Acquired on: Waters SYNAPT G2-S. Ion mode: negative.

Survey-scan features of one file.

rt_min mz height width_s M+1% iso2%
0.33 254.925 7.8e2 2 - -
0.41 588.893 1.2e3 2 - -
0.55 166.910 9.3e2 3 - -
0.55 330.879 8.9e2 3 - -
0.56 190.928 1.6e3 3 - -
0.56 240.910 1.2e3 4 - -
0.56 146.938 9.0e2 3 - -
0.56 394.889 1.4e3 3 - -
0.56 150.916 1.1e3 3 - -
0.56 258.916 9.2e2 3 - -
0.56 194.905 1.8e3 4 - -
0.56 398.866 1.2e3 5 28 -
0.57 326.902 1.4e3 3 - -
0.63 213.085 1.3e4 7 - -
0.63 417.047 1.5e3 4 - -
0.63 403.030 1.2e3 4 - -
0.66 145.098 1.9e4 7 - -
0.66 112.986 1.9e4 7 - -
0.66 131.083 1.0e4 7 - -
0.72 154.062 1.7e4 9 7 -
0.72 333.058 1.4e3 25 - -
0.75 161.045 1.6e4 6 - -
0.75 376.100 8.5e3 6 - -
0.75 89.025 7.9e3 6 - -
0.75 179.056 7.7e3 6 - -
0.75 160.062 4.4e3 6 - -
0.75 166.018 4.1e3 10 - -
0.75 281.087 3.4e3 8 - -
0.75 129.020 2.3e3 6 - -
0.75 142.051 1.5e3 16 - -
0.75 465.136 1.3e3 15 - -
0.75 143.035 1.0e3 8 - -
0.78 128.035 2.2e4 8 - -
0.78 383.118 1.2e4 12 - -
0.78 340.123 2.8e3 12 - -
0.78 448.111 2.7e3 6 - -
0.78 157.012 8.9e2 12 - -
0.82 426.021 1.9e4 8 - -
0.82 221.067 1.3e4 12 - -
0.82 545.170 7.1e3 6 - -
